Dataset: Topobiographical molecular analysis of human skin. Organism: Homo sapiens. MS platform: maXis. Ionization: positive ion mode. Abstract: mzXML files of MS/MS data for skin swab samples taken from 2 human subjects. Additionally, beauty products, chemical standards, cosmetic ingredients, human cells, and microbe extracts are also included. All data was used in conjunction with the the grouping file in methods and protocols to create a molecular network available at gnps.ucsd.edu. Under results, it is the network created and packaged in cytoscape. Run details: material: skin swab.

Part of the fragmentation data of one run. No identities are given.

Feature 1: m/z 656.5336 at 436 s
117.088;924
133.086;1060
177.112;1984
221.141;1603
265.164;2201
269.247;10000
270.250;1385
285.280;1603
329.303;1114
353.218;1385
459.283;1305
460.282;1359
480.392;842
639.464;1740

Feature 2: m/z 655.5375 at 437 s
133.085;8790
177.111;6291
221.138;4678
265.164;2137
269.246;10000
270.247;3588
285.277;2218
286.279;1895
329.303;2742
353.220;2339
373.335;1774
415.257;2057
459.279;2742
639.466;4557

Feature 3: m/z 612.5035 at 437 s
133.085;1344
177.110;1237
221.139;806
265.168;672
269.247;10000
270.253;1613
283.267;941
285.276;968
309.194;914
377.199;699
415.256;1774
595.447;2607
596.442;1586
597.450;995

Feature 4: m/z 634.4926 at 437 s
128.948;6000
133.085;10000
168.107;8572
217.940;6000
237.080;8000
265.131;6859
267.268;6286
278.168;7145
300.201;7145
348.729;6286
395.206;6859
490.308;8290
605.333;6859
631.508;8290

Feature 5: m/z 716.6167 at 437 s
127.146;4726
133.085;2307
177.109;3187
221.141;4394
263.150;2637
283.121;2858
329.305;4174
365.139;2968
397.224;2527
397.256;3406
699.521;10000
700.520;6264
701.539;2418
713.465;3187

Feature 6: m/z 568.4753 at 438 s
133.084;778
177.112;958
222.138;638
269.248;10000
270.251;3015
277.817;619
286.283;699
303.174;499
311.217;499
357.301;679
371.228;2235
533.444;519
551.415;2874
552.416;1118

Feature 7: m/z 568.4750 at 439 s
133.086;2920
177.111;1473
221.137;1078
265.174;627
269.247;10000
270.252;2632
285.279;1582
286.281;573
325.213;559
327.197;546
329.296;573
371.229;1091
551.419;4133
552.417;1310

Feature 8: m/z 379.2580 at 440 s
128.049;776
157.974;714
189.005;931
203.074;3013
204.078;1832
228.196;1056
232.076;4690
233.080;1211
250.087;10000
251.087;714
334.160;807
337.093;776
337.171;1646
353.176;1335

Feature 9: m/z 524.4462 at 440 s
133.086;919
177.115;779
178.112;500
221.137;686
245.227;616
263.236;1128
269.247;10000
270.252;2058
327.199;1082
329.308;674
483.188;535
507.386;2361
508.394;1058
522.224;570

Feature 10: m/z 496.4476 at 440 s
135.111;909
177.110;1818
178.111;878
221.144;972
283.172;4670
284.182;1191
329.306;1066
369.295;1881
370.305;1693
418.223;941
449.253;1066
479.395;10000
480.396;4358
481.406;1536

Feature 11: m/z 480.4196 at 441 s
131.070;751
133.085;2355
141.163;751
177.116;751
239.147;717
241.255;1262
269.248;10000
270.252;2083
283.174;1877
284.177;1126
285.243;751
285.276;1126
463.363;1638
476.535;819

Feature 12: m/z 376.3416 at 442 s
103.055;2514
121.063;10000
138.091;6478
139.094;1788
157.019;1452
167.037;1062
197.091;1062
239.242;1006
243.057;1118
269.252;1341
335.175;1118
359.308;1341

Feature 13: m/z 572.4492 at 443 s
93.071;2445
102.066;2445
133.083;5224
177.116;3224
315.211;2667
319.198;2667
365.148;2778
386.243;2890
552.162;2557
563.910;10000
564.410;6557
564.926;2557
569.368;2557
570.361;2557

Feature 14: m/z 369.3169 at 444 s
157.099;4375
161.134;3959
199.129;4168
212.043;4375
254.064;3959
304.891;4168
346.161;4793
367.145;3543
367.186;10000

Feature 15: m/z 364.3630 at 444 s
89.058;2106
113.133;2211
133.086;3789
135.083;2527
135.113;2527
142.938;1895
149.022;2000
151.096;10000
152.099;2737
163.078;2106
197.226;2527
243.103;4316
347.313;9683
348.313;4106

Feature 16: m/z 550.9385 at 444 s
102.064;3371
133.085;7557
155.096;5000
243.150;4766
274.190;3603
276.149;2674
315.235;2906
337.249;3489
428.261;2906
428.663;3140
437.293;3254
541.893;10000
542.395;8020
544.865;4534

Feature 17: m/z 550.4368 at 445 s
134.096;1875
199.123;2014
299.294;2639
334.767;1945
379.303;1666
439.253;1805
509.248;1805
531.270;2014
536.999;1666
541.893;10000
542.392;7500
542.896;3472
544.371;2500
544.873;1666

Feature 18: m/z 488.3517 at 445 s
107.086;659
141.106;629
155.183;629
195.009;659
195.123;1168
212.237;599
254.146;718
269.921;629
329.302;688
347.327;659
373.217;688
391.342;10000
392.343;1946
427.371;659

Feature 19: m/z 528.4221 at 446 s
133.085;2803
144.076;1488
221.141;1246
414.759;1280
415.254;1211
519.877;10000
520.381;7889
520.879;3321
521.383;1557
522.355;5467
522.860;2700
523.362;2008
523.865;1211
525.324;1315

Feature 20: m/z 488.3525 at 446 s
111.068;734
124.080;847
133.086;1949
167.042;734
177.111;819
195.122;2231
224.088;678
283.260;734
373.712;706
391.341;10000
392.346;2401
393.344;1694
408.367;678
449.787;763

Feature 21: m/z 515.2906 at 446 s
124.083;6382
142.937;5104
177.090;5104
202.065;5316
211.254;4892
215.059;5104
229.227;5104
283.175;4892
436.398;10000
459.311;5743
511.831;5104
512.337;5104
512.382;7660
513.353;6594

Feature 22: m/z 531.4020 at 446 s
117.090;1349
233.224;1210
485.350;1210
497.439;1116
519.881;6695
520.383;4743
520.892;2511
522.361;4047
522.852;1163
528.017;1210
528.390;8369
528.893;10000
529.397;2604
529.892;2140

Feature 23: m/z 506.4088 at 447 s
102.066;2021
117.092;716
133.085;1958
177.111;989
309.186;716
392.751;1663
393.248;989
489.361;758
497.865;10000
498.365;6126
498.868;4463
499.366;1137
500.344;2315
500.846;1537

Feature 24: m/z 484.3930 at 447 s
133.084;1237
177.106;997
287.180;997
370.732;1890
371.235;1203
391.347;997
408.378;1581
475.852;10000
476.354;5498
476.850;1237
477.364;1443
478.335;2991
478.829;1100
481.270;1237

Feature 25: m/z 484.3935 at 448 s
133.086;1774
141.113;1091
177.110;838
210.115;955
221.139;1266
255.271;702
373.208;1364
467.340;740
475.851;10000
476.355;8284
476.857;3215
478.329;4483
478.836;2320
479.334;760

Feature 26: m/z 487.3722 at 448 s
133.085;1830
134.089;2213
177.112;1788
362.234;1873
362.731;1830
467.334;1788
475.852;6848
476.354;10000
476.854;4255
478.330;5660
478.833;4383
484.364;6681
484.867;4980
485.363;2723

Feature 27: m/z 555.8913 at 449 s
99.042;2448
163.067;2448
226.047;2554
309.279;10000
310.287;2660
379.721;2448
439.340;8084
473.312;4895
515.258;2554
544.864;4788
545.358;2660
545.867;2766
553.384;7340
553.879;3830

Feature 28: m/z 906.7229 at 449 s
109.105;4229
117.094;4422
133.086;10000
177.107;4037
255.271;3844
265.169;4229
299.299;4805
309.190;6151
388.746;3844
399.844;4037
532.205;4805
560.296;3844
749.499;4037
889.649;7883

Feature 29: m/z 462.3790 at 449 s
281.064;895
299.287;988
340.208;1420
340.709;1450
351.202;1266
351.702;1420
445.334;1266
453.839;10000
454.340;6885
454.839;2900
455.346;1482
456.317;4753
456.818;2314
457.816;1142

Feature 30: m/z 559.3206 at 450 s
109.103;1758
133.088;1825
188.100;1622
254.148;1622
307.265;2974
309.278;10000
310.282;2840
311.295;3041
355.249;1758
435.390;1758
439.340;1960
480.424;3515
549.367;2299
557.411;1893

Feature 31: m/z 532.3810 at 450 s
103.075;850
107.084;888
135.115;965
141.111;811
239.150;2085
265.248;1004
309.278;2471
347.167;888
365.131;888
435.369;10000
436.372;1274
452.391;3591
453.394;1235
454.394;888

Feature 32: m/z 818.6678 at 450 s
133.086;8275
197.125;7240
211.242;9305
221.134;7584
233.066;7584
255.263;7240
308.861;8961
309.189;7240
311.961;7240
397.248;7240
505.345;7931
679.540;7240
801.607;7240
802.603;10000

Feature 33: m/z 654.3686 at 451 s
105.075;487
133.084;714
147.120;649
189.039;536
239.050;649
337.023;3750
337.102;487
338.031;974
393.086;1737
395.084;519
571.240;552
581.242;893
637.305;10000
638.306;4417

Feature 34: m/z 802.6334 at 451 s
81.075;1098
175.133;980
177.107;980
221.137;1569
245.938;1059
263.160;941
265.180;902
283.264;10000
284.264;2235
285.263;2196
659.281;941
785.565;1882
787.580;980
799.203;1255

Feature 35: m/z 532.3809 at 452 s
111.119;1021
133.084;979
155.097;1149
239.143;1617
265.249;2000
293.859;1107
309.278;10000
310.285;4043
393.757;1021
395.230;1021
435.370;7490
436.370;1277
452.395;3064
525.367;1191

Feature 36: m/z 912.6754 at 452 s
111.046;967
125.058;1492
135.081;887
149.136;928
177.092;1089
221.140;887
309.280;10000
310.281;2945
311.287;887
349.186;887
583.368;928
782.369;1089
895.599;1976
910.703;1169

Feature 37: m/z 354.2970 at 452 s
111.062;4666
113.074;4887
127.972;5334
168.972;4222
192.146;4222
240.140;4222
296.277;4443
313.213;6001
313.289;5775
323.196;4666
331.302;10000
349.331;4443
352.082;5775
352.237;5110

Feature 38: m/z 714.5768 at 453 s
112.087;605
113.906;535
123.121;651
177.116;698
190.123;674
199.128;790
283.263;10000
284.267;2769
285.274;814
344.259;581
415.351;558
503.316;698
697.511;4163
698.521;1395

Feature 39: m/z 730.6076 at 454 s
140.156;1420
144.083;1476
146.095;1530
177.117;2186
299.304;1748
300.291;1639
343.322;1694
353.219;1530
459.280;1476
503.308;2733
713.543;10000
714.379;1530
714.540;3115
715.557;1748

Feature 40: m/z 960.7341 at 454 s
95.086;721
107.084;661
133.086;841
161.131;631
213.107;661
265.151;601
309.280;10000
310.284;3153
311.217;631
380.222;691
384.744;781
619.283;811
656.847;631
943.649;992

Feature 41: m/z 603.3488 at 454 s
107.082;2840
111.077;2716
142.939;10000
168.115;3333
175.137;2963
204.165;3579
239.080;3828
265.102;3087
365.132;4939
369.085;2963
484.366;3087
523.423;3333
524.445;8767
525.445;4690

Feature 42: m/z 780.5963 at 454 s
99.044;3529
139.150;2234
169.073;2589
187.033;2352
271.174;3529
279.071;2352
309.276;10000
330.930;2352
365.161;2352
432.984;3059
468.949;2589
683.392;2352
694.717;2470
775.982;2352

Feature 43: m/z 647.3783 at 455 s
142.937;4763
243.122;4645
261.151;3334
265.102;10000
309.211;3573
337.104;7621
527.389;5834
528.396;6668
529.400;4050
543.391;3097
602.431;3453
627.501;3334
643.518;6787
644.526;3097

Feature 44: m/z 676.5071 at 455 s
103.075;2210
160.055;2738
177.113;2001
181.088;2423
281.124;2210
331.172;3054
337.108;4527
347.260;2105
361.210;3475
365.139;10000
366.139;3159
419.229;6108
580.352;2210
673.554;2844

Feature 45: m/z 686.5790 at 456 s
97.099;1485
133.086;4143
177.111;2814
255.269;1485
265.165;2032
299.294;2032
343.317;1407
459.282;2695
460.288;1798
571.415;1602
589.427;3791
590.431;1524
669.513;10000
670.520;5159

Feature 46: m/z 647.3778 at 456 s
175.097;3205
195.056;3974
237.068;3588
239.090;3461
309.123;4358
337.104;5125
414.302;3332
439.340;3205
483.382;4101
527.395;10000
528.391;5638
629.460;3588
644.519;6151
645.460;3718

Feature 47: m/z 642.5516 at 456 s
100.999;2168
133.084;3008
177.111;2938
221.139;4056
239.152;2518
265.163;3568
299.291;2238
343.320;3568
415.253;3776
416.259;1888
429.837;1749
527.392;2938
625.488;10000
626.494;2938

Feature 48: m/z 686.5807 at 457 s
177.114;2006
256.182;869
293.225;869
297.222;836
299.290;1505
453.824;802
494.243;802
571.415;1973
589.430;10000
590.430;4816
591.440;869
605.403;2608
669.513;3176
670.526;2475

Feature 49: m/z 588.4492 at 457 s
107.968;5587
177.108;5587
207.136;6173
238.153;8526
285.265;5881
313.205;5587
329.192;6173
360.790;8526
450.879;6468
512.279;6173
521.230;6173
543.889;5587
577.371;6173
585.477;10000

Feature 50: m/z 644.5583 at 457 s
129.973;717
133.086;1512
177.114;1194
178.116;589
221.137;876
299.290;1370
309.190;526
527.387;732
625.488;4968
626.492;1576
627.487;605
636.957;1035
637.451;796
642.514;10000

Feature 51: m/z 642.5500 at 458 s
133.086;4182
177.114;2749
221.135;1474
265.160;1713
297.767;1155
299.296;2629
309.190;1354
493.418;1275
561.371;1195
625.488;10000
626.488;5937
627.495;2271
637.452;1474
637.955;1434

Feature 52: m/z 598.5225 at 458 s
133.087;1835
177.110;1108
221.137;1076
265.160;918
299.295;1677
301.212;1583
343.317;1108
353.222;981
371.226;2690
372.234;1013
548.854;1045
581.462;10000
582.465;5064
583.470;1646

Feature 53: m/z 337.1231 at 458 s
139.145;5684
191.177;5226
212.988;4547
213.078;5226
239.235;4318
253.902;4318
257.252;6594
294.230;4318
301.215;4547
303.244;5226
303.742;4318
313.196;7047
331.219;10000
332.214;4774

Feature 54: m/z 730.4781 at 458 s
205.103;337
233.068;445
338.107;323
377.103;323
566.710;337
573.656;323
615.446;634
629.507;553
630.837;310
633.454;10000
634.456;2979
634.547;378
635.462;1428
649.432;431

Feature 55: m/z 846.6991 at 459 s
173.154;5509
231.196;3469
289.234;3162
295.199;4794
313.206;5715
314.209;4081
325.767;2450
331.216;10000
332.220;2654
406.334;2550
551.430;3877
552.444;2754
602.055;2450
721.509;4386

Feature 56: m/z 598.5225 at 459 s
133.084;2709
177.113;2241
211.246;1231
221.138;1650
299.294;1871
301.211;1650
343.322;985
357.339;985
371.227;2044
581.461;10000
582.460;2513
583.465;1010
592.922;1945
592.964;911

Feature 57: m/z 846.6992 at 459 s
173.154;10000
227.200;6380
231.196;9308
233.175;4481
289.238;4311
307.252;5173
311.691;3965
313.208;4481
331.212;4138
348.291;9136
459.959;4311
551.432;6726
722.523;4138
829.621;7758

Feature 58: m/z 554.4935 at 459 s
133.084;1809
177.112;1467
221.138;1365
265.166;922
299.294;1809
301.212;3687
327.202;3242
331.213;1126
333.219;990
343.318;1126
413.847;853
537.437;10000
538.442;4062
539.432;1775

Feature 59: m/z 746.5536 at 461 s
174.144;4657
175.110;4139
269.715;3964
304.849;5518
310.284;6379
311.284;5689
329.860;4139
376.200;3964
463.246;10000
470.280;4139
516.102;5171
644.902;5171
742.552;5864
744.570;4657

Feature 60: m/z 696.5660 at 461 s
110.104;427
133.084;735
134.052;410
134.090;461
135.118;496
309.279;10000
310.284;1384
353.306;564
357.200;461
591.464;410
679.500;2017
680.510;2017
681.507;410
693.385;410

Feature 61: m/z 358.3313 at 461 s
105.034;1331
105.070;1351
106.074;625
122.097;1411
128.955;544
162.908;544
163.074;10000
164.078;665
204.140;565
228.025;443
273.023;443
293.910;423
356.274;605
356.322;443

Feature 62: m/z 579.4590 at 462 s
102.067;3965
133.086;10000
163.912;3965
227.215;3793
249.148;3621
253.219;4140
283.258;3965
290.156;4140
307.204;4484
428.264;4140
552.886;4484
570.912;10000
571.418;9831
573.384;6723

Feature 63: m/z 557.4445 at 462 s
133.084;2406
223.064;2152
225.066;2342
266.995;3230
355.062;2850
356.078;2216
371.104;4242
373.096;3038
374.103;2911
548.899;10000
549.400;8799
551.871;2342
554.469;3735
555.460;4179

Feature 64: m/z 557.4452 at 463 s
223.064;1878
281.051;1484
371.103;3710
372.100;2009
373.101;1353
374.097;1616
407.823;1790
548.903;10000
549.401;5502
549.907;1878
551.382;2707
554.459;1528
555.418;1398
555.464;1528

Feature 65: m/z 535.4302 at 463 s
117.093;3023
145.106;3256
177.094;2791
276.153;2907
313.314;4186
383.321;2674
415.292;3256
415.357;2674
474.289;6395
526.889;9651
527.385;10000
527.882;6047
529.360;8605
529.863;6512

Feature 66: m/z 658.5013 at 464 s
110.104;3230
133.081;5998
227.191;3692
230.146;3537
378.247;3847
387.114;4154
409.764;4309
441.251;4154
544.462;3999
577.940;3385
655.503;7074
656.072;3537
656.164;3847
656.496;10000

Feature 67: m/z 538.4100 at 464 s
133.090;1194
396.242;1493
474.296;1244
525.290;1592
526.886;3534
527.394;3732
528.398;1293
529.367;3085
529.868;2587
530.868;1293
535.399;4229
535.900;10000
536.404;6122
536.902;2886

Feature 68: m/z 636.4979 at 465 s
95.084;4582
133.087;9578
144.078;5831
155.096;5414
177.112;10000
306.278;4582
309.276;6038
337.117;5831
421.261;4582
627.960;8540
628.445;4582
629.465;4789
634.382;4582
634.503;4582

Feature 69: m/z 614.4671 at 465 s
133.088;7646
176.001;5297
332.196;4707
342.199;4904
377.197;5489
480.806;7646
568.449;5489
571.107;4904
594.460;6275
605.934;7061
606.434;5882
608.414;5882
608.907;8821
612.468;10000

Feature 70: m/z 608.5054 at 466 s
97.095;418
133.086;352
134.091;392
135.119;496
177.112;744
240.734;379
309.279;10000
310.281;2010
311.286;379
327.225;1554
485.383;405
591.446;3342
592.451;1997
593.444;470

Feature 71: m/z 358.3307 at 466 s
105.034;3010
106.037;625
122.097;654
123.096;597
148.072;597
151.150;568
163.076;10000
164.080;1818
177.998;540
204.142;597
232.011;625
265.215;625
269.095;597
341.175;540

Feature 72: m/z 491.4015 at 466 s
133.084;1556
210.120;1674
222.137;1012
243.150;1556
314.311;1245
370.730;1206
373.214;1790
455.213;1012
482.862;10000
483.362;6382
483.863;1907
485.336;9067
485.839;2529
486.340;1595

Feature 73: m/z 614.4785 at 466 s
102.067;5678
124.082;3828
133.085;8274
177.116;4444
255.070;2839
321.204;3087
393.214;3211
401.798;2963
426.332;2963
456.758;3457
605.936;4939
606.435;10000
609.921;3211
612.468;7778

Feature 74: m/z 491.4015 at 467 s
133.087;2007
142.114;777
220.133;971
362.223;1230
408.323;1133
482.809;842
482.860;10000
483.362;6084
483.453;906
483.859;2427
485.338;2362
485.841;1715
488.265;1100
488.330;809

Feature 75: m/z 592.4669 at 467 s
102.070;3562
111.121;3427
124.084;4249
133.083;4933
305.155;4933
325.261;3427
340.345;3427
349.201;3427
515.397;4249
583.922;6440
584.420;10000
586.385;5209
589.212;3427
589.285;3562

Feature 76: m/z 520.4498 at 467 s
99.044;453
135.118;499
265.027;476
309.279;10000
310.281;1655
373.237;453
377.833;499
394.246;544
397.324;476
479.099;431
479.425;476
480.379;431
503.400;1565
504.403;681

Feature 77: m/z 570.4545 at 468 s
102.067;3135
133.087;2668
279.231;1801
376.787;2400
437.233;2000
504.796;1801
540.404;2467
561.904;10000
562.068;2467
562.413;9538
562.911;5135
563.410;2733
564.393;3800
568.445;4068

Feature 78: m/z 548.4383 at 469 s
133.084;1148
144.081;906
221.140;1329
371.242;846
414.764;1299
481.268;876
537.005;1057
539.895;10000
540.395;3019
540.897;1329
541.395;1148
542.373;1510
542.873;1118
546.367;846

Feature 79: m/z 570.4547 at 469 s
95.086;2252
124.082;3693
125.131;2072
127.036;2072
133.087;3783
185.080;1981
276.153;2342
318.211;2072
461.320;2252
547.128;2432
555.400;3243
561.909;10000
562.408;6934
562.917;5675

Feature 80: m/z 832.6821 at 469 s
175.137;3685
265.167;4037
289.009;3685
302.220;4389
309.183;4037
326.227;3509
353.216;6143
399.232;5264
527.990;3861
569.578;3509
685.993;4211
815.604;10000
816.601;6491
823.485;3685

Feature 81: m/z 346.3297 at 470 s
103.054;1978
105.028;1099
105.070;8190
106.072;1154
122.096;10000
123.099;1099
163.074;2363
181.163;1099
193.163;1209
242.249;1154
249.183;1099
281.247;2252
299.260;3901
330.250;1099

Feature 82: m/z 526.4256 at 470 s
102.066;1965
133.087;3706
177.113;2634
331.212;1384
356.795;1339
392.748;1875
517.879;10000
518.384;8572
518.886;4019
519.391;1875
520.361;3929
520.864;2099
521.367;1965
524.413;2768

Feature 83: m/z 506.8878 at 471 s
133.087;2179
221.136;1245
297.277;2764
370.731;1829
427.337;1713
485.821;1713
495.869;10000
496.371;6265
496.868;1829
498.343;4785
498.850;2568
504.384;7900
504.883;6460
505.383;2957

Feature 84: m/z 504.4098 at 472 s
133.087;2313
177.112;1098
221.142;1765
362.227;1648
393.210;1412
481.266;1098
488.862;1137
495.869;10000
496.372;9568
496.872;3647
497.368;1412
498.349;3254
498.844;5647
502.335;1177

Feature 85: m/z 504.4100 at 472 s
133.084;1405
177.111;1272
297.278;651
309.190;696
362.223;814
370.736;947
376.802;636
405.359;636
495.868;10000
496.371;6938
496.876;2559
497.368;858
498.348;4512
498.849;2470

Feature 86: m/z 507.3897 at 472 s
133.086;4273
177.109;1880
370.735;1710
373.212;2478
495.868;9739
496.370;8719
496.874;3461
498.350;10000
498.846;5255
499.359;2180
504.383;8031
504.881;8203
505.387;3846
505.887;1667

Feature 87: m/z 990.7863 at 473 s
133.087;8574
161.096;8574
209.132;7856
227.203;6787
251.132;8931
290.291;6787
344.982;7500
353.228;7144
381.300;8213
437.160;8213
608.473;7144
682.264;7144
792.142;6787
973.712;10000

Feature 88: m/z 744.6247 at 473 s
101.101;1437
117.091;2396
133.085;4134
173.152;1796
214.156;1497
231.195;2036
265.163;1736
284.846;1557
313.309;2994
353.217;1916
357.327;1617
727.557;10000
728.559;4673
729.552;1976

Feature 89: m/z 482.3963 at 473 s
133.085;1619
295.690;1583
340.204;1439
348.718;1295
351.197;2771
383.309;1726
463.268;2230
473.856;10000
474.358;7124
474.858;2302
475.369;2123
476.333;7231
476.835;3022
480.394;1547

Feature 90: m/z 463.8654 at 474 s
173.153;2131
214.153;1681
272.202;1598
297.271;1188
301.212;2827
329.188;1721
330.238;1147
331.229;1147
383.313;10000
384.318;1721
453.355;2500
454.816;1968
455.329;3320
456.834;1681

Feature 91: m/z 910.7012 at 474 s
117.096;1523
173.156;1523
231.204;1450
243.032;1667
274.161;1594
289.239;1594
345.891;1740
370.212;1740
402.237;1523
563.369;1523
698.095;1523
906.697;4278
907.632;10000
908.628;8846
